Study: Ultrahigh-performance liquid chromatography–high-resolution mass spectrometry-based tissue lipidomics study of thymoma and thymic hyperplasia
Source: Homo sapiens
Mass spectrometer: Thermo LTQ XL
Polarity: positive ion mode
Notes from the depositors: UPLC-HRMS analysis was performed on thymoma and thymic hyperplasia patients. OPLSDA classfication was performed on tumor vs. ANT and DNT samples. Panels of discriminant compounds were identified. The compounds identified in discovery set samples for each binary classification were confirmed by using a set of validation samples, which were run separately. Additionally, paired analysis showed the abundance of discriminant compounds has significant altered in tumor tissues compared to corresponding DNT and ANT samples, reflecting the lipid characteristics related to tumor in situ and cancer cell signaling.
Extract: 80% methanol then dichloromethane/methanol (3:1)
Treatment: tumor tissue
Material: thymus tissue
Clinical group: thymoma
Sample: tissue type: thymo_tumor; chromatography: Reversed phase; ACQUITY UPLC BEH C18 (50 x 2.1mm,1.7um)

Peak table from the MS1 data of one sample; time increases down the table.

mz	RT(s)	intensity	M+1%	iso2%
808.687	390	3.4e4	61	-
754.575	390	2.2e4	65	-
783.473	390	1.9e4	-	-
755.052	390	1.7e4	-	-
831.568	391	2.7e4	-	-
768.591	391	1.8e4	-	-
768.565	391	1.5e4	-	-
125.986	391	1.3e4	-	-
709.548	391	1.2e4	-	-
703.556	392	1.0e5	41	-
732.583	392	9.0e4	43	-
809.619	392	7.9e4	-	-
732.525	392	7.8e4	46	-
782.629	392	5.7e4	-	-
704.549	392	3.8e4	-	-
183.141	392	2.1e4	-	-
773.538	392	1.7e4	-	-
808.783	392	1.5e4	-	-
703.671	392	1.5e4	-	-
848.613	392	1.3e4	-	-
732.618	393	3.6e4	-	-
733.582	393	3.4e4	-	-
754.539	393	2.3e4	-	-
884.614	393	2.1e4	-	-
703.635	394	3.9e4	-	-
733.507	394	1.4e4	-	-
931.606	394	1.3e4	-	-
198.090	394	5.2e4	-	-
703.537	394	2.8e4	-	-
730.541	394	2.1e4	-	-
793.598	394	1.7e4	-	-
808.535	395	3.2e4	-	-
808.630	396	4.5e4	-	-
780.550	397	1.1e5	42	-
774.541	397	6.1e4	-	-
758.872	397	4.3e4	-	-
759.430	397	4.1e4	-	-
758.275	397	4.0e4	54	-
758.176	397	3.6e4	-	-
758.230	397	3.0e4	-	-
758.143	397	2.7e4	-	-
758.941	397	2.4e4	90	-
875.542	397	1.5e4	-	-
198.091	398	8.5e4	-	-
796.522	398	4.0e4	-	-
816.551	398	3.9e4	49	-
758.907	398	3.3e4	65	-
759.144	398	2.6e4	-	-
758.119	398	2.0e4	-	-
198.171	398	1.8e4	-	-
760.137	398	1.6e4	-	-
192.610	398	1.6e4	-	-
241.568	398	1.4e4	-	-
758.449	399	7.9e4	72	-
758.386	399	6.3e4	108	-
189.770	399	5.0e4	-	-
783.600	399	3.6e4	-	-
758.967	399	3.6e4	136	-
168.685	399	3.0e4	-	-
760.483	399	2.3e4	60	-
758.105	399	2.1e4	-	-
758.056	399	1.4e4	-	-
759.657	400	7.5e4	-	-
761.595	400	6.9e4	-	-
199.958	400	5.8e4	-	-
758.856	400	5.1e4	36	-
761.003	400	4.9e4	37	-
759.464	400	4.6e4	-	-
758.286	400	4.1e4	98	-
759.737	400	4.0e4	48	-
758.256	400	4.0e4	-	-
777.540	400	3.6e4	74	-
758.929	400	3.1e4	121	-
758.189	400	3.1e4	77	-
758.982	400	3.0e4	89	-
757.573	400	3.0e4	66	-
759.159	400	2.1e4	-	-
761.311	400	1.6e4	-	-
198.011	400	1.6e4	-	-
758.068	400	1.4e4	-	-
1172.837	400	1.3e4	-	-
189.645	401	1.1e5	18	-
283.742	401	9.9e4	-	-
758.328	401	5.8e4	199	-
189.896	401	5.0e4	-	-
758.317	401	4.9e4	116	-
759.173	401	3.4e4	51	-
758.893	401	3.3e4	102	-
759.827	401	3.2e4	55	-
758.244	401	2.9e4	76	58
759.763	401	2.7e4	-	-
874.538	401	2.4e4	-	-
759.132	401	2.3e4	212	-
770.059	401	1.9e4	-	-
764.675	401	1.8e4	-	-
283.839	401	1.5e4	-	-
283.548	401	1.4e4	-	-
199.960	401	5.7e4	-	-
758.307	401	4.9e4	83	-
759.698	401	4.4e4	62	-
758.933	401	2.5e4	147	-
761.303	401	2.4e4	-	-
758.219	401	2.3e4	-	-
797.527	401	2.1e4	-	-
752.543	401	2.1e4	-	-
761.045	401	1.9e4	77	-
524.622	401	1.6e4	-	-
760.069	401	1.5e4	-	-
834.629	401	1.4e4	-	-
753.533	401	1.3e4	-	-
758.438	402	8.9e4	75	-
758.456	402	8.0e4	50	-
198.088	402	6.7e4	-	-
758.297	402	3.8e4	135	-
758.862	402	3.2e4	-	-
758.265	402	2.9e4	-	-
842.521	402	2.3e4	-	-
758.042	402	2.0e4	-	-
760.820	402	1.7e4	-	-
758.478	403	1.1e5	60	-
758.705	403	9.0e4	40	-
758.398	403	5.6e4	122	-
758.155	403	2.7e4	-	-
758.167	403	2.3e4	-	-
758.208	403	2.3e4	-	-
199.966	403	1.3e4	-	-
701.576	404	1.2e5	27	-
758.749	404	6.3e4	53	-
820.582	404	6.0e4	-	-
782.613	404	6.0e4	-	-
782.521	404	3.0e4	-	-
758.828	404	2.8e4	-	-
839.552	404	1.9e4	-	-
757.975	404	1.7e4	-	-
769.559	405	2.2e4	-	-
758.196	405	2.2e4	-	-
759.807	405	2.0e4	-	-
315.511	405	1.8e4	-	-
192.984	405	1.6e4	-	-
751.090	405	1.5e4	-	-
199.962	406	5.3e4	-	-
171.353	406	4.0e4	-	-
758.133	406	2.0e4	-	-
710.512	406	1.4e4	-	-
784.640	407	1.1e5	40	-
784.500	407	6.0e4	73	-
759.522	407	5.7e4	39	-
429.443	407	3.4e4	-	-
718.593	407	3.4e4	-	-
799.832	407	3.3e4	-	-
784.433	407	3.0e4	-	-
171.464	407	2.9e4	-	-
783.614	407	2.9e4	-	-
782.506	407	2.1e4	-	-
618.400	407	2.0e4	-	-
828.559	407	1.8e4	-	-
196.149	407	6.7e4	-	-
821.586	407	5.0e4	-	-
834.620	407	3.9e4	-	-
273.494	407	3.2e4	-	-
966.242	407	3.2e4	-	-
784.351	407	2.9e4	197	-
785.726	407	1.8e4	-	-
241.564	407	1.7e4	-	-
192.978	407	1.6e4	-	-
198.093	408	7.8e4	-	-
787.610	408	6.3e4	-	-
785.657	408	5.9e4	-	-
192.856	408	3.4e4	-	-
785.685	408	2.8e4	-	-
784.268	408	2.3e4	152	-
784.314	408	2.3e4	94	-
902.573	408	2.2e4	-	-
736.586	408	2.0e4	-	-
785.541	409	6.5e4	41	-
808.612	409	5.2e4	-	-
786.618	409	5.0e4	-	-
196.399	409	3.5e4	-	-
786.634	409	2.7e4	58	-
732.582	409	2.5e4	-	-
822.538	409	2.0e4	-	-
784.850	409	1.9e4	-	-
784.285	409	1.7e4	133	-
705.611	409	1.6e4	-	-
784.835	409	1.6e4	-	-
690.507	410	2.5e4	45	-
196.274	410	1.5e4	-	-
784.470	411	5.2e4	45	-
842.603	411	2.6e4	-	-
784.381	411	2.6e4	-	-
966.278	411	2.5e4	-	-
900.554	411	1.9e4	-	-
618.419	411	1.9e4	-	-
782.596	412	8.2e4	-	-
783.551	412	3.5e4	-	-
429.458	412	3.0e4	-	-
785.711	412	2.3e4	-	-
785.490	412	2.0e4	-	-
198.010	412	1.5e4	-	-
723.515	413	1.9e4	-	-
785.542	414	5.1e4	-	-
808.552	414	4.6e4	-	-
783.616	414	2.7e4	-	-
784.838	414	2.3e4	-	-
740.494	414	1.8e4	-	-
759.607	414	1.1e5	-	-
808.624	414	3.7e4	53	-
756.555	414	2.6e4	-	-
795.594	414	1.6e4	-	-
782.524	415	2.2e4	-	-
704.596	415	1.7e4	-	-
808.514	415	1.7e4	-	-
241.572	415	1.5e4	-	-
199.968	415	1.2e4	-	-
198.089	416	6.0e4	-	-
904.628	416	4.2e4	-	-
904.555	416	3.6e4	49	-
429.460	416	2.7e4	-	-
824.615	416	2.5e4	54	-
770.568	416	1.8e4	-	-
744.555	416	1.7e4	-	-
808.640	416	1.5e4	-	-
315.522	416	1.5e4	-	-
627.534	417	4.6e4	51	-
759.433	418	2.2e4	-	-
625.489	418	2.1e4	-	-
909.543	418	1.6e4	-	-
429.404	418	1.6e4	-	-
758.487	419	4.6e4	-	-
932.610	419	1.9e4	-	-
770.569	419	1.6e4	-	-
758.317	419	1.4e4	-	-
758.528	420	1.1e5	-	-
524.503	420	8.9e4	32	-
810.561	420	3.1e4	52	-
758.393	420	2.4e4	-	-
811.649	420	2.0e4	-	-
861.618	421	5.7e4	-	-
199.960	421	4.7e4	-	-
759.520	421	4.4e4	-	-
904.560	421	3.6e4	-	-
904.541	421	2.7e4	-	-
758.407	421	2.0e4	-	-
189.770	421	1.3e4	-	-
887.562	421	5.4e4	74	-
966.303	421	2.2e4	-	-
758.322	421	2.0e4	-	-
758.814	421	1.9e4	-	-
759.717	421	1.9e4	-	-
758.385	421	1.9e4	-	-
931.608	422	8.0e4	-	-
429.468	422	2.8e4	-	-
810.652	422	2.8e4	-	-
810.671	422	2.1e4	-	-
627.479	422	1.6e4	-	-
825.617	422	1.5e4	-	-
226.151	422	1.4e4	-	-
850.629	422	1.3e4	-	-
860.614	423	1.0e5	-	-
759.627	423	3.7e4	-	-
627.496	423	1.7e4	-	-
766.518	424	4.5e4	-	-
758.681	424	3.8e4	-	-
758.873	424	1.9e4	-	-
198.083	425	5.0e4	-	-
759.649	425	3.1e4	-	-
758.424	425	2.7e4	-	-
766.495	425	2.4e4	-	-
758.858	425	1.5e4	-	-
315.531	425	1.3e4	-	-
766.610	426	7.2e4	-	-
758.505	426	6.6e4	-	-
767.625	426	2.1e4	-	-
187.135	426	1.3e4	-	-
198.087	427	6.3e4	-	-
429.474	427	3.2e4	-	-
748.491	427	2.7e4	-	-
191.646	428	2.3e4	-	-
191.897	428	1.3e4	-	-
759.543	429	7.4e4	-	-
784.513	429	9.0e4	43	21
758.630	429	6.0e4	39	-
785.515	429	4.9e4	40	-
785.539	429	4.8e4	68	-
199.960	429	4.7e4	-	-
786.617	429	4.0e4	-	-
766.638	429	3.6e4	-	-
766.508	429	3.5e4	-	-
577.518	429	1.9e4	-	-
785.448	429	1.7e4	-	-
720.582	429	1.3e4	-	-
785.623	430	1.1e5	21	-
762.528	430	9.2e4	-	-
788.594	430	6.6e4	-	-
784.500	430	5.9e4	46	-
784.706	430	4.0e4	38	-
767.613	430	3.6e4	-	-
766.629	430	3.4e4	-	-
786.626	430	2.7e4	-	-
198.170	430	1.3e4	-	-
784.493	431	6.7e4	41	-
784.673	431	6.7e4	48	-
784.688	431	5.3e4	-	-
784.473	431	5.2e4	42	-
787.610	431	4.3e4	-	-
844.619	431	3.2e4	55	-
784.407	431	2.7e4	-	-
784.457	431	2.4e4	106	-
785.474	431	2.4e4	-	-
784.418	431	2.4e4	142	-
785.704	431	2.2e4	-	-
794.559	431	2.2e4	-	-
766.679	431	1.8e4	-	-
822.540	431	1.7e4	-	-
784.483	432	5.4e4	57	-
785.646	432	3.8e4	-	-
784.818	432	1.9e4	-	-
784.327	432	1.7e4	-	-
785.625	433	8.4e4	-	-
784.664	433	6.8e4	58	-
766.616	433	4.6e4	-	-
784.432	433	3.1e4	75	-
784.339	433	2.1e4	89	-
199.953	433	1.8e4	-	-
784.515	434	6.8e4	-	-
758.634	434	4.8e4	-	-
784.452	434	4.3e4	-	-
784.716	434	3.9e4	-	-
812.566	434	2.7e4	-	-
618.452	434	1.9e4	-	-
758.709	434	1.7e4	-	-
732.573	434	1.6e4	-	-
785.737	434	1.5e4	-	-
575.468	434	1.3e4	-	-
787.145	434	1.2e4	-	-
758.534	436	9.6e4	-	-
705.577	436	4.3e4	-	-
811.562	436	2.7e4	-	-
575.479	436	1.4e4	-	-
763.531	436	4.5e4	-	-
785.637	436	3.9e4	-	-
792.626	436	2.4e4	-	-
759.522	436	2.2e4	-	-
784.371	436	1.9e4	-	-
137.045	436	1.5e4	-	-
627.500	436	1.4e4	-	-
814.548	437	9.5e4	22	-
811.632	437	4.8e4	-	-
778.538	437	4.4e4	58	-
759.507	437	2.1e4	-	-
808.612	437	1.8e4	-	-
682.540	438	2.4e4	62	-
784.731	438	2.3e4	-	-
202.653	438	2.1e4	-	-
198.009	438	1.2e4	-	-
878.575	438	1.2e4	-	-
816.572	439	3.2e4	-	-
784.676	439	2.9e4	-	-
777.554	439	2.3e4	-	-
883.599	439	1.9e4	-	-
603.534	439	1.4e4	-	-
774.605	440	2.0e4	-	-
786.630	440	1.8e4	-	-
782.532	440	1.7e4	-	-
282.279	440	1.2e4	-	-
810.638	441	7.5e4	45	-
820.608	441	5.0e4	-	-
199.958	441	3.6e4	-	-
863.562	441	2.4e4	38	-
811.576	442	3.8e4	-	-
814.611	442	2.6e4	-	-
791.539	442	1.8e4	-	-
862.620	442	1.5e4	-	-
810.709	442	1.5e4	-	-
766.520	442	1.5e4	-	-
736.528	442	1.4e4	-	-
748.505	442	1.3e4	-	-
758.536	443	6.8e4	-	-
793.612	443	3.0e4	-	-
524.503	443	2.0e4	41	-
856.569	443	1.6e4	-	-
794.571	443	1.5e4	-	-
796.524	443	1.6e4	-	-
902.574	443	1.2e4	-	-
198.091	444	4.9e4	-	-
784.732	444	1.8e4	-	-
769.551	444	1.5e4	-	-
167.013	445	3.9e4	-	-
784.655	445	3.8e4	-	-
840.564	445	3.6e4	-	-
785.521	445	2.5e4	-	-
807.634	445	1.2e4	-	-
768.638	446	2.4e4	-	-
766.619	446	1.7e4	-	-
198.093	447	4.8e4	-	-
199.961	447	3.1e4	-	-
752.550	447	2.2e4	-	-
768.521	447	2.2e4	-	-
966.352	447	1.7e4	-	-
601.496	447	1.4e4	-	-
